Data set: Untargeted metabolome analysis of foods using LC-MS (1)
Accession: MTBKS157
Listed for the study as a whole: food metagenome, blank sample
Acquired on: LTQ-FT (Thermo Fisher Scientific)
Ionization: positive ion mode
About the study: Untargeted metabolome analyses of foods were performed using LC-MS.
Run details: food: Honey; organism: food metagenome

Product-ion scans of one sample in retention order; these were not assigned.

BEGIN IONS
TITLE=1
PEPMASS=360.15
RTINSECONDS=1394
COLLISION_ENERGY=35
144.909 3
163.002 2
180.008 2
270.254 2
289.054 4
305.146 2
324.910 100
332.212 10
342.035 31
343.091 4
END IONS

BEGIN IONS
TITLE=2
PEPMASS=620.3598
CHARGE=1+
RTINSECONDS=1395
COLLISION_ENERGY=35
458.351 33
500.397 62
519.367 3
524.464 3
566.457 4
567.586 3
584.418 100
585.451 8
588.031 4
602.441 38
END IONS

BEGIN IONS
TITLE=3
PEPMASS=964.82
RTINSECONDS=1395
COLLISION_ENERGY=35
564.438 18
678.550 38
686.001 100
802.372 37
810.153 11
820.631 23
835.347 32
928.197 18
946.149 22
947.944 18
END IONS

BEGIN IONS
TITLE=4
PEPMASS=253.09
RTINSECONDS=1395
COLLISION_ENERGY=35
96.983 7
120.011 9
186.905 6
189.005 18
198.980 26
204.941 5
207.060 23
216.857 37
222.836 6
234.950 100
END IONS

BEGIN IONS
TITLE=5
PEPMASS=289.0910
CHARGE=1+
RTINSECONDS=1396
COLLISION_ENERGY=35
126.993 27
162.894 8
198.977 8
223.128 23
228.957 13
241.046 7
243.020 17
252.982 19
271.127 100
279.838 14
END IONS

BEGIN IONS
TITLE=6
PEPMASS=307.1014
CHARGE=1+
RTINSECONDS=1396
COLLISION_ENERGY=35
144.926 13
211.004 8
225.069 4
240.937 6
242.922 8
253.026 8
261.040 18
271.136 35
279.095 7
288.967 100
END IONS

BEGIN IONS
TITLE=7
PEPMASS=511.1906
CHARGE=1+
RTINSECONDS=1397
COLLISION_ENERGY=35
332.185 5
476.253 3
494.232 100
503.076 3
END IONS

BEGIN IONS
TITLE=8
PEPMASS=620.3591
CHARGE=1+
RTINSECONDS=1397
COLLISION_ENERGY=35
458.465 46
470.369 7
500.416 59
524.351 5
549.469 6
560.366 5
566.489 9
584.411 100
587.749 5
602.403 30
END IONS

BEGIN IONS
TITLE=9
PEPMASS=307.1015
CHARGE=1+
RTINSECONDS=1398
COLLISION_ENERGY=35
126.877 5
144.972 25
162.957 5
241.013 7
243.042 5
253.096 5
259.124 4
261.036 19
271.005 36
288.932 100
END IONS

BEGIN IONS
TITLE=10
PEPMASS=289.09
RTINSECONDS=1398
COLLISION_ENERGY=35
127.043 25
169.103 7
198.972 7
211.049 11
223.155 13
235.115 9
243.065 22
253.107 17
271.188 100
280.006 15
END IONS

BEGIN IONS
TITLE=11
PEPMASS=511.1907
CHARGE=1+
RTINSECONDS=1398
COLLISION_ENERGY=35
330.368 1
380.241 2
446.230 1
476.315 3
494.170 100
END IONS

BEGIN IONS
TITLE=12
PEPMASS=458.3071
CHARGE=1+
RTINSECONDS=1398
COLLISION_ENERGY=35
175.064 63
185.060 12
239.043 19
257.174 58
284.055 18
423.375 17
424.321 13
440.339 70
441.391 100
448.884 10
END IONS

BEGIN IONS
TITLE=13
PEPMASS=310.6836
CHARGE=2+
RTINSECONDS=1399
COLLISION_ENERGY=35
120.043 1
166.087 2
213.095 1
264.301 1
268.756 8
292.660 69
301.666 100
END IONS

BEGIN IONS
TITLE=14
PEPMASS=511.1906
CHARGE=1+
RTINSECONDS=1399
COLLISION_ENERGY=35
292.132 2
331.175 1
332.207 6
350.001 1
458.332 1
476.176 7
494.250 100
503.474 1
END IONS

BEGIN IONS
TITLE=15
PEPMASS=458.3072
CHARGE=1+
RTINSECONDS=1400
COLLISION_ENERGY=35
142.098 13
158.041 11
175.115 42
185.016 15
257.117 60
274.282 10
423.399 20
424.383 11
440.218 51
441.324 100
END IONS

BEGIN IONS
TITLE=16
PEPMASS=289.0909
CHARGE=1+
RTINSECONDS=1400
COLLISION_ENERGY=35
127.030 31
169.098 10
211.026 7
223.110 13
224.998 7
240.831 7
243.023 16
253.109 26
271.034 100
279.971 14
END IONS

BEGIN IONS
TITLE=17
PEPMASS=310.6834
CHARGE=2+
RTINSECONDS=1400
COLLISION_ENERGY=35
185.089 1
213.205 1
229.646 2
264.191 2
268.799 4
292.668 63
293.321 1
301.671 100
458.401 2
END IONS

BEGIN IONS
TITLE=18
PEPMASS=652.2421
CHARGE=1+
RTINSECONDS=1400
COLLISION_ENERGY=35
310.130 5
311.063 3
455.316 2
472.241 5
473.319 7
554.044 2
599.142 3
617.386 11
634.065 4
635.275 100
END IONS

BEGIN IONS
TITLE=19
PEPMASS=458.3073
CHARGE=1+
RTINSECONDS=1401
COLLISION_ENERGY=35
175.088 44
184.904 18
239.036 12
257.106 40
274.267 10
283.976 8
423.334 25
424.296 10
440.289 41
441.447 100
END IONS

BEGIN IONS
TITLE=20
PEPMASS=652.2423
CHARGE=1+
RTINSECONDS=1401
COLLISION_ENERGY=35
310.215 7
454.052 2
472.283 24
490.176 2
598.389 1
616.283 11
633.675 3
634.276 100
END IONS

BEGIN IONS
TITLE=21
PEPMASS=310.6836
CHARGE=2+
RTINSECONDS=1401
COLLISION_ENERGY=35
166.162 1
177.924 1
200.131 1
213.212 2
264.080 2
268.714 8
292.683 65
293.358 2
301.643 100
END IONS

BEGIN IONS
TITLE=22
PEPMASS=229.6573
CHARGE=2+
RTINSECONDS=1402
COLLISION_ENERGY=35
157.068 12
184.953 48
193.036 1
211.064 4
274.273 100
387.357 2
END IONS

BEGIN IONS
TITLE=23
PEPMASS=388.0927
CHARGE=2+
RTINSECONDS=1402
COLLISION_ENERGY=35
175.108 39
280.016 9
297.891 73
345.089 9
351.284 32
352.369 39
369.212 49
370.204 100
371.086 8
378.970 80
END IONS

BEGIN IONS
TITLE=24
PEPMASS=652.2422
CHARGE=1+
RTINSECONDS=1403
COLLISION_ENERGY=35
310.215 10
406.293 1
454.293 2
472.264 30
484.096 1
490.130 6
616.101 12
616.744 1
634.300 100
END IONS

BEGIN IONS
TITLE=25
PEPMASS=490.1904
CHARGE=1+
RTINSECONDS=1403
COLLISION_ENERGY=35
166.080 2
310.195 7
311.175 8
328.114 1
329.112 2
455.225 3
472.173 26
473.185 100
END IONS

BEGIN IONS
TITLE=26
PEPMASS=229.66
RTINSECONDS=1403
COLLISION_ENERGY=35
154.938 1
157.053 18
169.010 1
183.076 2
184.960 100
193.008 2
211.038 6
212.052 2
END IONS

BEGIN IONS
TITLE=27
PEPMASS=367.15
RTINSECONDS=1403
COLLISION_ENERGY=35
188.090 20
205.040 100
229.075 5
247.081 29
271.024 7
313.060 7
331.096 12
349.232 44
350.117 9
357.804 7
END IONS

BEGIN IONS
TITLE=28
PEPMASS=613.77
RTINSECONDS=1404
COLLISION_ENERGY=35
358.320 23
415.341 17
433.117 27
442.309 20
463.290 29
502.955 19
576.828 29
595.138 28
596.388 100
600.184 23
END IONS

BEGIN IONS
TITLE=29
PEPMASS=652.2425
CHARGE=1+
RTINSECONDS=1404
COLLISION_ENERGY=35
310.272 8
328.132 2
454.235 2
472.199 27
490.212 5
568.323 2
597.742 2
598.429 2
616.299 19
634.305 100
END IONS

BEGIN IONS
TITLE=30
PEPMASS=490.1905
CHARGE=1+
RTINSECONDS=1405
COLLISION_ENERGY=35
166.087 1
167.054 1
310.128 4
311.115 10
328.265 2
329.244 3
400.793 1
455.314 3
472.359 32
473.202 100
END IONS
